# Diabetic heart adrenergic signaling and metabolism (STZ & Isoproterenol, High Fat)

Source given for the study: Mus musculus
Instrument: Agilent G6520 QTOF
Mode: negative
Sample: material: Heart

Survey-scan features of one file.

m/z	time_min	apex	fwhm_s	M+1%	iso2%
753.059	22.11	3.7e3	12	57	-
802.034	22.11	3.1e3	15	36	-
408.013	22.11	2.1e3	14	15	-
822.011	22.11	2.0e3	18	46	52
820.043	22.11	1.9e3	17	-	-
679.967	22.11	1.6e3	16	-	-
841.997	22.14	1.9e3	13	-	-
928.060	22.21	1.8e3	6	-	-
184.986	22.24	1.9e4	7	4	-
366.937	22.24	5.4e3	7	-	-
226.943	22.24	3.3e3	7	-	-
292.890	22.24	2.4e3	10	-	-
340.941	22.24	2.1e3	6	-	-
444.914	22.24	2.1e3	7	-	-
304.921	22.24	1.9e3	7	-	-
206.968	22.26	4.6e3	8	-	-
194.911	22.29	4.0e3	38	-	-
196.977	22.34	2.9e3	8	-	-
154.951	22.36	1.1e4	5	-	-
122.968	22.36	1.9e3	89	-	-
310.917	22.37	2.7e3	5	-	-
210.931	22.39	2.3e3	12	-	-
232.925	22.55	3.0e4	29	-	-
233.925	22.55	4.9e3	28	-	-
214.915	22.55	2.7e3	21	-	-
257.925	22.55	2.0e3	46	-	-
287.912	22.59	1.9e3	24	-	-
310.903	22.60	2.8e3	18	-	-
364.889	22.60	2.5e3	26	16	-
196.905	22.62	2.1e3	35	-	-
292.892	22.64	5.5e3	31	-	-
234.917	22.77	6.4e3	16	-	-
174.952	22.77	3.3e3	18	-	-
324.933	22.77	2.8e3	14	-	-
226.942	22.79	1.0e4	15	-	-
78.960	22.80	1.9e4	14	-	-
148.965	22.80	1.2e4	15	4	8
246.950	22.80	2.4e3	13	-	-
166.975	22.82	3.7e4	14	4	7
322.931	22.82	1.7e4	18	17	-
244.953	22.82	1.1e4	16	-	-
156.939	22.82	7.4e3	16	-	-
188.956	22.82	2.6e3	15	-	-
376.913	22.84	1.7e3	10	-	-
334.958	22.85	9.5e3	11	9	20
478.885	22.85	3.0e3	20	25	-
228.947	22.85	1.6e3	18	-	-
400.908	22.87	6.8e3	20	-	-
382.898	22.87	2.2e3	20	-	-
402.909	22.87	1.7e3	20	-	-
194.912	23.00	3.3e3	15	-	-
116.961	23.02	2.2e3	33	-	-
116.958	23.04	1.7e3	6	-	-
286.913	23.10	9.9e3	37	-	-
208.935	23.12	5.8e3	38	-	-
310.903	23.13	2.9e3	116	-	-
232.925	23.17	3.0e4	41	-	-
257.925	23.18	2.3e3	70	-	-
364.890	23.22	2.6e3	33	-	-
288.910	23.25	5.0e3	34	16	-
210.931	23.28	2.7e3	42	-	-
214.915	23.30	2.5e3	43	-	-
116.955	23.40	1.7e3	6	-	-
194.910	23.55	4.9e3	26	-	-
534.810	23.55	2.4e3	33	-	-
474.844	23.57	3.3e3	31	41	33
505.975	23.58	2.4e3	15	-	-
525.978	23.60	2.4e3	12	28	-
448.005	23.62	2.9e4	14	16	4
263.006	23.62	6.2e3	32	14	-
483.981	23.62	2.8e3	15	-	-
426.024	23.63	3.3e5	13	12	3
504.000	23.63	1.5e4	12	20	-
853.051	23.63	5.3e3	9	28	7
463.976	23.63	4.1e3	14	15	-
408.012	23.63	4.1e3	13	16	-
346.057	23.63	3.6e3	15	-	-
485.983	23.63	3.4e3	12	-	-
469.986	23.63	3.0e3	15	-	-
525.982	23.63	2.4e3	16	29	-
875.032	23.63	2.1e3	11	-	-
581.976	23.65	1.1e4	11	26	13
158.926	23.65	3.5e3	14	-	-
563.965	23.65	2.4e3	11	27	-
659.954	23.65	2.3e3	11	-	-
529.994	23.65	2.1e3	17	-	-
456.833	23.70	1.9e3	29	47	-
292.892	23.72	6.5e3	126	-	-
458.923	23.73	2.2e3	15	-	-
274.883	23.73	2.1e3	54	-	-
372.972	23.75	1.8e3	37	25	24
345.010	23.77	5.8e3	16	-	-
272.884	23.78	4.4e3	126	-	-
398.956	23.78	3.9e3	18	-	-
174.956	23.78	2.1e3	103	-	-
376.943	23.80	1.8e3	16	-	-
96.970	23.81	1.8e3	17	-	-
338.990	23.83	8.2e4	16	8	3
397.866	23.83	2.0e3	39	-	-
438.948	23.83	1.7e3	9	-	-
360.971	23.85	1.4e4	16	8	-
156.947	24.10	2.0e3	219	-	-
194.934	24.11	2.2e3	13	-	-
233.925	24.15	5.0e3	71	-	-
156.945	24.15	1.7e3	12	-	-
155.948	24.18	2.1e3	240	-	-
364.890	24.21	2.3e3	66	-	-
259.922	24.35	1.9e3	167	-	-
286.913	24.36	9.7e3	64	17	-
116.960	24.38	2.1e3	52	-	-
136.937	24.58	4.9e3	303	-	-
424.561	24.58	2.1e3	12	30	-
850.127	24.61	4.0e3	13	34	-
395.869	24.83	2.1e3	12	-	-
194.910	24.84	4.6e3	23	-	-
479.971	24.84	3.4e3	17	15	11
464.000	24.86	2.0e4	19	17	-
597.971	24.86	4.1e3	14	27	-
485.981	24.86	3.1e3	19	23	-
442.018	24.88	1.9e5	19	13	3
519.995	24.88	7.1e3	18	21	-
387.553	24.88	6.2e3	18	30	-
798.091	24.88	3.4e3	20	33	-
362.051	24.89	2.7e3	16	-	-
885.041	24.89	2.1e3	14	34	-
541.978	24.89	2.0e3	14	26	-
191.020	24.89	1.7e3	48	-	-
776.109	24.91	9.1e3	20	28	10
424.007	24.91	2.3e3	17	-	-
545.990	24.91	2.1e3	22	-	-
501.978	24.91	2.0e3	20	-	-
158.926	24.96	3.1e3	20	-	-
744.083	25.01	9.6e3	31	31	-
511.517	25.01	3.6e3	16	48	-
473.528	25.01	1.7e3	15	44	-
832.080	25.03	1.2e4	13	32	-
134.048	25.03	6.4e3	16	-	-
407.550	25.03	3.1e3	13	-	-
890.064	25.03	1.9e3	13	-	-
434.538	25.03	1.9e3	15	30	-
433.540	25.04	9.6e3	15	39	-
852.081	25.04	6.7e3	16	32	20
846.071	25.04	5.8e3	15	32	28
910.040	25.04	5.0e3	12	38	28
673.063	25.04	2.9e3	13	26	-
408.020	25.04	2.4e3	14	-	-
928.051	25.04	2.0e3	12	46	55
426.023	25.04	1.7e3	24	28	-
816.104	25.04	1.7e3	12	33	-
808.119	25.06	4.7e5	13	28	11
403.557	25.06	1.6e5	14	30	-
830.100	25.06	4.8e4	15	29	-
728.151	25.06	3.5e3	15	34	-
850.074	25.06	3.4e3	13	38	-
399.098	25.06	2.4e3	9	-	-
380.544	25.06	2.1e3	13	-	-
453.536	25.06	2.0e3	14	35	-
502.514	25.06	1.8e3	15	67	-
472.529	25.07	6.7e3	16	45	-
382.550	25.07	3.7e3	37	33	-
461.056	25.07	1.9e3	15	20	-
415.545	25.07	1.8e3	13	29	-
834.072	25.07	1.8e3	10	-	-
414.547	25.09	1.1e4	17	32	-
405.057	25.09	5.0e3	17	-	-
381.087	25.09	2.1e3	14	25	-
336.029	25.09	2.0e3	17	24	-
194.908	25.11	4.4e3	22	-	-
116.960	25.17	2.0e3	49	-	-
263.006	25.19	6.6e3	39	19	13
194.912	25.21	4.2e3	6	-	-
371.538	25.24	2.6e3	13	31	-
314.906	25.29	1.7e3	29	-	-
194.914	25.32	3.5e3	9	-	-
173.958	25.39	2.7e3	290	-	-
174.957	25.42	2.4e3	157	-	-
116.960	25.47	1.8e3	8	-	-
198.956	25.56	2.9e3	82	-	-
116.962	25.56	1.9e3	16	-	-
310.901	25.57	2.5e3	10	-	-
396.866	25.64	6.1e3	178	-	-
194.912	25.64	4.3e3	20	-	-
337.899	25.64	2.0e3	222	-	-
371.540	25.66	2.6e4	12	28	-
766.073	25.66	1.2e4	11	28	12
274.882	25.66	2.1e3	183	-	-
412.826	25.66	1.7e3	16	-	-
744.084	25.67	5.2e4	11	27	8
184.986	25.67	1.1e4	8	4	-
382.538	25.67	3.8e3	7	32	-
474.843	25.67	3.5e3	29	-	-
788.054	25.67	2.9e3	13	30	17
506.992	25.67	2.6e3	30	33	-
534.810	25.67	2.5e3	27	-	-
456.833	25.67	1.9e3	25	-	-
782.035	25.67	1.8e3	11	30	-
304.013	25.67	1.6e3	11	-	-
966.000	25.69	1.9e3	746	-	-
527.971	25.71	3.7e3	32	-	-
352.859	25.71	1.9e3	77	-	-
134.048	25.71	1.7e3	15	-	-
395.868	25.71	1.6e3	15	-	-
505.989	25.72	1.7e4	33	-	-
426.023	25.75	5.1e3	15	17	-
257.925	25.84	2.5e3	202	-	-
766.098	25.87	1.7e3	6	-	-
194.917	25.90	2.8e3	14	-	-
336.899	26.00	7.6e3	220	-	-
521.984	26.00	3.9e3	36	16	-
154.948	26.09	1.4e4	294	-	-
440.874	26.10	1.9e3	133	-	-
172.958	26.12	2.0e4	324	-	-
258.922	26.12	9.5e3	462	-	-
312.908	26.15	3.4e3	89	-	-
259.923	26.17	1.8e3	116	-	-
335.903	26.27	2.0e3	88	-	-
116.962	26.30	1.8e3	97	-	-
310.903	26.37	3.0e3	97	-	-
364.890	26.37	2.3e3	73	26	-
432.265	26.40	2.0e3	17	-	-
194.912	26.42	3.6e3	25	-	-
234.924	26.48	4.8e3	118	-	-
287.913	26.48	2.1e3	86	-	-
232.926	26.52	3.3e4	124	-	-
635.359	26.52	1.7e3	33	-	-
416.271	26.53	2.0e3	35	36	-
661.369	26.55	1.9e3	25	-	-
697.353	26.55	1.7e3	21	53	-
208.935	26.57	7.7e3	93	-	-
591.336	26.57	1.7e3	38	-	-
214.915	26.60	2.5e3	133	-	-
643.367	26.60	1.7e3	14	-	-
288.911	26.62	5.6e3	86	-	-
449.291	26.62	2.4e3	43	-	-
607.380	26.62	2.3e3	27	-	-
617.351	26.62	2.3e3	28	-	-
473.283	26.62	1.7e3	26	-	-
233.926	26.63	6.2e3	87	-	-
699.382	26.63	2.6e3	23	52	56
673.364	26.63	2.1e3	19	-	-
643.360	26.63	2.0e3	25	-	-
433.297	26.65	6.4e3	41	-	-
461.279	26.67	3.4e3	38	-	-
447.276	26.67	2.3e3	52	-	-
390.253	26.67	1.6e3	41	-	-
210.933	26.68	3.8e3	79	-	-
286.913	26.70	1.1e4	88	-	-
489.282	26.70	2.3e3	52	-	-
487.285	26.72	3.4e3	47	-	-
196.905	26.72	2.3e3	175	-	-
503.280	26.72	1.7e3	53	-	-
407.281	26.73	3.9e3	39	28	-
581.369	26.73	2.2e3	30	-	-
435.283	26.73	1.9e3	42	36	-
242.178	26.73	1.6e3	9	-	-
434.297	26.77	2.1e3	33	-	-
325.035	26.78	1.1e4	15	22	44
289.059	26.78	9.6e3	14	22	14
157.124	26.78	4.0e3	9	-	-
326.036	26.78	2.1e3	17	-	-
309.104	26.78	1.9e3	17	-	-
679.221	26.80	2.1e3	8	-	-
563.119	26.80	1.8e3	7	39	48
211.081	26.82	4.3e4	12	17	6
93.036	26.82	3.1e4	12	8	-
59.016	26.82	1.6e4	11	-	-
271.102	26.82	1.5e4	12	20	7
171.140	26.90	3.3e3	11	-	-
280.983	26.90	1.7e3	9	-	-
399.054	26.90	1.7e3	21	37	66
248.974	26.95	5.3e3	37	-	-
330.980	26.97	2.9e3	12	-	-
285.100	27.00	1.6e4	12	28	10
380.978	27.00	4.5e3	7	-	-
444.974	27.00	2.2e3	7	-	-
430.975	27.05	4.6e3	8	17	-
494.970	27.05	2.5e3	8	-	-
199.171	27.06	1.7e3	11	-	-
263.005	27.10	1.8e3	9	-	-
480.972	27.11	2.8e3	8	-	-
544.966	27.11	1.7e3	9	-	-
519.111	27.15	6.2e3	24	43	-
984.005	27.18	1.7e3	28	-	-
521.109	27.20	3.4e3	23	39	-
265.149	27.21	1.2e4	8	14	7
465.132	27.23	8.1e3	19	44	24
210.932	27.23	2.3e3	70	-	-
227.203	27.26	4.4e3	9	18	-
309.175	27.26	1.8e3	9	20	-
359.118	27.31	2.8e3	15	33	-
311.169	27.33	4.3e3	9	25	-
543.101	27.33	3.4e3	18	41	-
421.228	27.36	1.3e4	9	26	9
427.140	27.36	2.2e3	20	41	-
441.134	27.38	5.6e4	17	31	47
293.180	27.38	5.0e3	10	17	10
241.218	27.38	3.3e3	11	27	-
545.105	27.38	1.7e3	15	-	-
405.157	27.40	6.7e4	18	34	13
391.285	27.40	1.8e3	20	-	-
325.186	27.45	5.1e3	10	25	11
255.234	27.48	2.2e4	10	20	2
337.206	27.48	1.7e3	8	27	-
339.202	27.53	2.2e3	10	34	-
465.129	27.53	1.9e3	25	-	-
269.249	27.58	1.8e3	16	-	-
176.898	27.61	1.6e3	45	-	-
176.900	27.78	1.7e3	21	-	-
479.176	27.79	3.1e3	22	-	-
263.007	27.79	2.3e3	199	-	-
515.153	27.81	2.9e3	22	43	-
480.181	27.81	1.6e3	19	44	-
283.265	27.86	1.5e4	13	22	-
257.923	28.14	1.8e3	10	-	-
176.898	28.23	1.7e3	37	-	-
367.244	28.29	1.8e3	45	-	-
176.046	28.32	2.0e3	133	-	-
331.269	28.41	1.1e4	48	25	-
599.233	28.41	8.6e3	33	51	26
391.290	28.41	6.9e3	57	-	-
635.210	28.46	9.8e3	27	49	60
638.210	28.47	2.4e3	28	-	-
392.292	28.51	1.9e3	47	-	-
176.898	28.97	1.8e3	37	-	-
176.899	29.30	2.0e3	22	-	-
329.289	29.40	5.2e3	68	-	-
389.310	29.49	3.9e3	64	-	-
330.292	29.49	1.7e3	53	-	-
176.898	30.00	1.6e3	32	-	-
257.926	30.13	1.9e3	240	-	-
699.496	30.30	1.7e3	147	-	-
176.899	30.33	1.7e3	16	-	-
176.898	30.66	1.6e3	13	-	-
247.047	31.19	1.6e3	9	-	-
211.080	32.37	2.1e3	226	-	-
211.079	33.07	1.6e3	12	-	-
211.080	33.76	1.9e3	61	-	-
211.081	34.29	1.8e3	14	-	-
247.047	34.59	1.6e3	37	-	-
391.287	34.81	2.5e3	6	-	-
